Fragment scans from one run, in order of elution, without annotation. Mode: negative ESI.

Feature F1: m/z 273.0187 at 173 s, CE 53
{"productMz": [68.9958,79.9578,89.0251,91.9919,96.9611,106.0438,112.9872,133.0309,134.0387,137.0260,149.0619,178.0281,193.0515],
 "height": [38,10,19,11,15,8,9,68,100,12,22,62,52]}

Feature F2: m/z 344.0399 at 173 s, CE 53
{"productMz": [68.9959,91.9893,91.9941,112.9870,160.0453,175.9720,320.8899],
 "height": [100,32,14,23,14,14,14]}

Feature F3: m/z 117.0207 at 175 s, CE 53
{"productMz": [59.0138,73.0299],
 "height": [100,11]}

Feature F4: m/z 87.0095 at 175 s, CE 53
{"productMz": [59.3866,72.5570,87.0095],
 "height": [14,15,100]}

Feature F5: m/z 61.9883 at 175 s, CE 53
{"productMz": [61.9883],
 "height": [100]}

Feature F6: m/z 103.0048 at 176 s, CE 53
{"productMz": [59.0138,91.9915,103.0048],
 "height": [100,7,7]}

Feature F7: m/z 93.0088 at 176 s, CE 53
{"productMz": [64.0067,65.0146,65.9987,93.0102],
 "height": [23,88,24,100]}

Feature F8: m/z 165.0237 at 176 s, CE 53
{"productMz": [54.9521,78.8790,79.9581,80.9657,83.9268,91.9899,100.8988],
 "height": [5,6,13,100,6,9,7]}

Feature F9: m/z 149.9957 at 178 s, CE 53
{"productMz": [52.8253,73.1416,86.0195,106.0061,149.9960],
 "height": [26,34,28,82,100]}

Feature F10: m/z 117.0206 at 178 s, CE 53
{"productMz": [73.0297,99.0102,117.0208],
 "height": [100,9,24]}

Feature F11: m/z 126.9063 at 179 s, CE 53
{"productMz": [66.9664,82.9466,88.9186,91.9909,93.0528,126.9065],
 "height": [1,6,1,2,1,100]}

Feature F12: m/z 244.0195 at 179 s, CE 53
{"productMz": [50.9146,54.0691,59.0539,60.9682,61.0122,118.0313,120.0474,132.0463,144.0472,147.0337,160.0418,162.0573,206.0467],
 "height": [11,9,10,9,11,36,19,12,17,38,26,100,26]}

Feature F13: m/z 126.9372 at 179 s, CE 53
{"productMz": [55.0051,67.0783,82.9467],
 "height": [14,16,100]}

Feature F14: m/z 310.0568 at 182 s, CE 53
{"productMz": [50.0775,59.0139,61.0482,91.9911,103.0050,205.0415,247.9474],
 "height": [7,100,7,11,22,9,9]}

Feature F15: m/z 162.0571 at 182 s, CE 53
{"productMz": [50.3133,52.4543,60.4427,74.7888,87.5724,91.9920,125.3612,162.0579],
 "height": [17,18,19,19,21,69,24,100]}

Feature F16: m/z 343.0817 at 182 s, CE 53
{"productMz": [51.9201,79.9578,80.9658,91.9899,95.9533,110.9773],
 "height": [4,94,10,11,24,100]}

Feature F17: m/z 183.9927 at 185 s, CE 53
{"productMz": [68.9959,69.9992,91.9931,112.9874,113.9904],
 "height": [100,43,17,9,20]}

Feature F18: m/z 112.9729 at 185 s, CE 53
{"productMz": [68.9958,81.9536,112.9733],
 "height": [100,13,11]}

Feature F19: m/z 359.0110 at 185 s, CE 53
{"productMz": [126.9064],
 "height": [100]}

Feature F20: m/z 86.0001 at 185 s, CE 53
{"productMz": [71.3083,86.0003],
 "height": [10,100]}

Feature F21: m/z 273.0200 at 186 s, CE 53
{"productMz": [67.8905,68.9959,70.0955,89.0251,91.9905,112.9872,157.0928,208.2185],
 "height": [9,100,7,27,12,17,8,10]}

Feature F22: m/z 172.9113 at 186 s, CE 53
{"productMz": [50.4780,52.6658,87.4714,88.0292,99.6628,126.9063],
 "height": [13,10,15,15,16,100]}

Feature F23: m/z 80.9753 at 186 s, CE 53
{"productMz": [54.0836,54.1338,79.2439],
 "height": [83,78,100]}

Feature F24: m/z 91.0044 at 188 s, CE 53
{"productMz": [50.9940,52.2271,55.2696,69.3742,88.0882],
 "height": [79,100,98,97,90]}

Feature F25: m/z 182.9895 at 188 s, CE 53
{"productMz": [68.9958,112.9871],
 "height": [100,27]}

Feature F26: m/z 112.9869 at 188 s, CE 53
{"productMz": [68.9959,81.9537],
 "height": [100,12]}

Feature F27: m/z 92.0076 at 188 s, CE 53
{"productMz": [59.2817,64.3887,72.7883,75.7165,77.3871,86.2115],
 "height": [76,82,98,79,79,100]}

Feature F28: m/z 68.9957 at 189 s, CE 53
{"productMz": [56.5889,61.0369,61.0572,61.5490],
 "height": [99,97,100,95]}

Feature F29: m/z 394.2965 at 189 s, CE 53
{"productMz": [59.9562,64.0137,91.9887,91.9943,191.9027],
 "height": [40,39,74,100,43]}

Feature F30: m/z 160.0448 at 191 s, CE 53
{"productMz": [51.0346,56.0413,90.0398,95.9651,95.9813,109.9605],
 "height": [76,73,95,92,85,100]}

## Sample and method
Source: Mus musculus
Mass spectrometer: Thermo Q Exactive Orbitrap
Sample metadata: treatment: vehicle (saline); material: duodenum intestinal content; time: 4 h after injection; sample source: Intestinal content; treatment group: Vehicle; chromatography: HILIC; Merck SeQuant ZIC-HILIC (150 x 2.1 mm, 5 µm)
Project: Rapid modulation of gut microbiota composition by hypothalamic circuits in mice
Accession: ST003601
